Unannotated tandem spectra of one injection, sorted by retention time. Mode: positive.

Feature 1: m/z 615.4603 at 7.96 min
87.0044 3601
102.1013 3081
103.0698 2749
111.1186 2464
141.0868 2558
171.1026 2939
173.0976 3838
175.0964 2702
175.1490 2607
187.1421 2795
207.1205 2702
235.1461 3032
236.1593 3222
248.1770 2844
269.1891 5307
280.1266 2512
283.0756 2749
409.3442 3081
427.3593 9999
428.3599 4170
481.6503 4218
504.3098 2702
573.1931 2512
595.4332 3508
612.4647 2702
613.4211 5449
613.5348 4314
613.8746 3032

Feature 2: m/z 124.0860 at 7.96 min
91.0274 2165
100.0329 3701
107.0595 1969
124.0863 9999

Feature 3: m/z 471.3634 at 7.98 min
133.0830 724
135.1134 658
158.1049 579
175.1489 553
177.1171 566
189.1134 684
199.1421 579
201.1558 750
213.1135 724
247.1601 526
269.1529 698
275.2896 605
282.8380 513
294.2512 710
316.2118 592
401.2500 605
403.1837 592
405.4461 895
408.3379 632
441.2655 526
451.3488 566
452.3082 487
453.3531 579
454.3423 829
464.8879 592
469.3343 710
469.3546 671
471.3665 9999

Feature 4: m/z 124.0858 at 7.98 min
83.0596 1838
90.0513 965
100.0348 1620
109.0370 2149
124.0855 9999

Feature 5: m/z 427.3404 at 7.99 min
84.0883 428
91.0520 706
109.0992 577
118.0897 567
121.0985 1075
147.1192 527
161.1368 557
176.1501 677
187.1420 587
189.0013 557
201.1332 696
211.1336 756
217.1875 408
248.1236 557
256.8926 617
273.2583 527
299.2613 418
303.2327 438
383.3224 537
384.3305 985
398.8683 507
408.3661 438
409.3543 577
411.3380 647
425.2196 467
425.2893 428
425.3426 517
427.3394 9999

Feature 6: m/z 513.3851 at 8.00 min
89.0617 5825
91.0708 3447
118.0845 2961
133.0864 9999
141.0865 3203
144.0822 3252
147.0949 3398
151.1122 3496
153.0834 5873
155.1045 3203
161.0958 3300
188.1073 6747
210.1246 3108
222.1430 3108
232.1237 5292
265.2628 4321
321.3188 3542
326.2947 3154
341.7759 2961
386.7094 2961
395.2220 5390
496.3982 3154
504.8767 7768
505.3752 4758
506.3755 2912
507.3447 8881
508.3557 3591
511.3164 3108

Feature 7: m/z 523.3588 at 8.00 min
133.0874 223
135.0762 182
165.1148 230
184.8886 185
209.0768 352
211.0937 2181
212.0980 460
217.0466 245
233.9430 208
245.1335 189
246.1357 215
257.2556 256
267.1219 200
295.1893 230
313.0026 182
313.2729 489
313.3087 193
314.2762 389
338.1830 245
355.9623 185
381.9160 189
441.3461 289
449.8586 234
471.6756 200
520.2226 189
520.3586 189
521.3504 2010
523.3594 9999

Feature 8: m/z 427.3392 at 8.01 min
105.0692 4038
115.1249 2949
119.0810 2885
153.0932 3462
159.1055 3012
171.0970 3332
185.0914 3076
195.1642 3205
204.1808 4231
220.2124 3845
243.2034 2949
279.2051 3012
284.2971 4423
309.2786 2435
322.8065 2500
343.8106 3781
359.4213 3205
375.3207 2820
378.8762 3076
381.3451 2820
393.3452 2756
407.4535 3525
408.3743 3076
410.3881 2629
423.7896 3974
425.2600 3076
425.2996 4357
427.3365 9999

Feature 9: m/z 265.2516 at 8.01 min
83.0849 1280
95.0849 1466
97.0607 1387
97.1018 1839
99.9988 1546
107.0852 1760
111.1183 1520
121.1061 2186
123.1219 1227
139.1123 1120
149.1350 1813
150.1387 1200
155.0525 1573
169.0980 987
169.1549 933
205.2105 1280
209.1362 960
209.1966 1387
219.2105 1306
247.2447 3227
247.3098 1200
248.2421 3066
261.2310 1040
265.2508 9999

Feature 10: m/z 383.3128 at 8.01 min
109.0617 1798
109.0970 1444
147.0129 1662
155.0773 1280
156.9968 1226
160.0630 1499
164.9003 1988
171.1152 1280
181.0193 1526
184.0705 1389
185.0400 1581
187.0112 1988
187.0764 1608
191.0003 1880
204.0218 1226
217.1931 1471
227.0497 1499
251.1921 2370
260.9034 1226
283.2489 1226
329.2171 1634
339.1635 1389
341.1700 1798
350.2766 1335
359.1855 2125
361.1940 1471
367.3391 2207
383.3147 9999

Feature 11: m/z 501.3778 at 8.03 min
76.0346 1716
97.1000 1390
123.1327 2041
124.0919 1390
125.0571 1420
125.0987 3491
126.0997 1835
143.0699 1686
171.1041 2693
189.1105 1479
207.1203 2396
224.1120 1568
227.1284 5859
243.1249 3017
245.1361 9999
252.1701 1745
257.2559 1479
262.2637 1745
313.2730 6835
314.2733 2839
355.2841 1420
467.3857 1775
481.3535 1450
483.3669 2248
484.3613 2307
487.3220 1568
493.2852 1953
499.3188 1627

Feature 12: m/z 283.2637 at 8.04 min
81.0733 3750
83.0847 4306
92.9647 4028
97.0629 4167
97.1042 5136
98.9206 3681
105.0430 4167
107.0842 3889
111.1144 4028
115.0762 3957
123.1174 3750
125.0966 6113
135.1320 6528
141.1624 4931
149.1306 4721
167.1419 4860
172.1443 4028
195.1758 3681
213.1855 4931
214.1893 4653
223.2025 4096
242.2222 4028
247.2398 5209
248.2460 3818
261.8843 4443
263.7245 4235
265.2529 9999
283.2596 9789

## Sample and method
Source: Homo sapiens
Acquired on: maXis
Sample: material: skin swab; clinical group: psoriasis; method: C18 reverse phase, ESI positive, maXis; extract: ethanol-water (1:1)
Project: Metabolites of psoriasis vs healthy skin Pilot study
